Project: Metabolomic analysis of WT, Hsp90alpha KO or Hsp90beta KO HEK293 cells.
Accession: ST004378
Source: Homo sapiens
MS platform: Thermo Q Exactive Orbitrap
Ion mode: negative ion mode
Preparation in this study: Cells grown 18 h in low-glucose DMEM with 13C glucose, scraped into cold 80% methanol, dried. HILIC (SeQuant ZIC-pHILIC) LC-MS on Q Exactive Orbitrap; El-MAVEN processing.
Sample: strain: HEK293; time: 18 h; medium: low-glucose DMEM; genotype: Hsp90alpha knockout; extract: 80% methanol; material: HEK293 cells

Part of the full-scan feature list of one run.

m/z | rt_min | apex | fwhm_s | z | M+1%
215.041 | 9.79 | 3.6e4 | 5 | - | -
202.083 | 9.81 | 2.3e5 | 12 | - | -
237.109 | 9.81 | 1.6e5 | 11 | - | -
93.335 | 9.81 | 1.2e5 | 14 | - | -
287.076 | 9.81 | 1.1e5 | 11 | - | -
110.036 | 9.81 | 1.1e5 | 25 | - | -
460.165 | 9.81 | 1.0e5 | 7 | - | -
187.080 | 9.81 | 9.9e4 | 13 | - | -
170.043 | 9.81 | 7.4e4 | 13 | - | -
277.134 | 9.81 | 7.2e4 | 7 | - | -
442.137 | 9.81 | 6.4e4 | 8 | - | -
89.037 | 9.81 | 5.8e4 | 21 | - | -
188.068 | 9.81 | 5.3e4 | 12 | - | -
215.092 | 9.81 | 4.9e4 | 19 | - | -
155.059 | 9.83 | 4.0e5 | 13 | - | -
136.052 | 9.83 | 2.7e5 | 29 | - | -
71.014 | 9.83 | 2.5e5 | 37 | - | -
412.142 | 9.83 | 1.7e5 | 9 | - | -
339.142 | 9.83 | 1.5e5 | 13 | - | -
90.047 | 9.83 | 1.2e5 | 14 | - | -
276.040 | 9.83 | 1.2e5 | 18 | - | -
214.018 | 9.83 | 1.1e5 | 9 | - | -
448.154 | 9.83 | 9.1e4 | 8 | - | -
329.138 | 9.83 | 6.9e4 | 8 | - | -
127.076 | 9.83 | 5.8e4 | 102 | - | -
347.088 | 9.83 | 5.6e4 | 14 | - | -
150.020 | 9.83 | 5.2e4 | 18 | - | -
186.113 | 9.83 | 3.3e4 | 7 | - | -
134.036 | 9.83 | 3.1e4 | 54 | - | -
105.038 | 9.85 | 3.9e5 | 11 | - | -
118.048 | 9.85 | 3.8e5 | 10 | - | -
176.009 | 9.85 | 3.8e5 | 12 | - | -
118.057 | 9.85 | 3.4e5 | 13 | - | -
184.073 | 9.85 | 3.4e5 | 36 | - | -
212.021 | 9.85 | 3.1e5 | 11 | - | -
274.124 | 9.85 | 1.8e5 | 11 | - | -
315.093 | 9.85 | 1.6e5 | 9 | - | -
111.009 | 9.85 | 1.3e5 | 132 | - | -
268.104 | 9.85 | 1.2e5 | 11 | - | -
131.071 | 9.85 | 1.2e5 | 29 | - | -
231.082 | 9.85 | 1.1e5 | 37 | - | -
275.065 | 9.85 | 8.4e4 | 8 | - | -
277.033 | 9.85 | 8.0e4 | 11 | - | -
341.094 | 9.85 | 7.8e4 | 9 | - | -
162.077 | 9.85 | 6.9e4 | 12 | - | -
158.045 | 9.85 | 6.3e4 | 8 | - | -
249.756 | 9.85 | 5.4e4 | 7 | - | -
270.003 | 9.85 | 5.3e4 | 10 | - | -
104.431 | 9.85 | 5.0e4 | 12 | - | -
100.040 | 9.85 | 3.3e4 | 16 | - | -
321.113 | 9.87 | 2.0e5 | 12 | - | -
99.009 | 9.87 | 1.7e5 | 14 | - | -
335.077 | 9.87 | 1.5e5 | 13 | - | -
394.114 | 9.87 | 1.1e5 | 9 | - | -
216.028 | 9.87 | 1.1e5 | 11 | - | -
400.131 | 9.87 | 1.1e5 | 6 | - | -
239.040 | 9.87 | 9.2e4 | 12 | - | -
244.094 | 9.87 | 8.8e4 | 36 | - | -
238.010 | 9.87 | 8.6e4 | 11 | - | -
274.021 | 9.87 | 7.4e4 | 9 | - | -
370.151 | 9.87 | 5.6e4 | 8 | - | -
378.137 | 9.87 | 4.9e4 | 7 | - | -
131.035 | 9.89 | 3.1e5 | 52 | - | -
236.065 | 9.89 | 2.4e5 | 10 | - | -
283.053 | 9.89 | 1.3e5 | 10 | - | -
326.091 | 9.89 | 8.8e4 | 11 | - | -
88.043 | 9.89 | 8.6e4 | 8 | - | -
191.056 | 9.89 | 7.9e4 | 19 | - | -
252.039 | 9.89 | 6.9e4 | 8 | - | -
365.051 | 9.89 | 6.5e4 | 8 | - | -
156.912 | 9.89 | 5.0e4 | 20 | - | -
277.086 | 9.89 | 4.3e4 | 10 | - | -
118.023 | 9.89 | 4.3e4 | 8 | - | -
353.105 | 9.89 | 4.1e4 | 8 | - | -
154.087 | 9.91 | 1.9e5 | 30 | - | -
191.067 | 9.91 | 1.8e5 | 12 | - | -
178.006 | 9.91 | 9.4e4 | 14 | - | -
386.083 | 9.91 | 8.5e4 | 7 | - | -
438.128 | 9.91 | 5.5e4 | 11 | - | -
203.028 | 9.91 | 5.0e4 | 15 | - | -
282.057 | 9.91 | 5.0e4 | 7 | - | -
217.057 | 9.91 | 4.8e4 | 15 | - | -
285.064 | 9.93 | 4.1e5 | 8 | - | -
261.063 | 9.93 | 4.0e5 | 7 | - | -
173.082 | 9.93 | 1.4e5 | 25 | - | -
332.111 | 9.93 | 1.1e5 | 14 | - | -
319.100 | 9.93 | 6.0e4 | 8 | - | -
327.046 | 9.93 | 5.4e4 | 5 | - | -
181.025 | 9.93 | 4.5e4 | 41 | - | -
152.046 | 9.93 | 4.4e4 | 12 | - | -
178.072 | 9.93 | 4.4e4 | 12 | - | -
201.113 | 9.93 | 4.1e4 | 11 | - | -
140.994 | 9.93 | 4.0e4 | 19 | - | -
342.074 | 9.95 | 3.1e5 | 8 | - | -
376.045 | 9.95 | 1.9e5 | 6 | - | -
251.063 | 9.95 | 1.7e5 | 11 | - | -
301.059 | 9.95 | 1.6e5 | 8 | - | -
221.066 | 9.95 | 1.2e5 | 44 | - | -
265.047 | 9.95 | 9.9e4 | 7 | - | -
293.093 | 9.95 | 9.5e4 | 7 | - | -
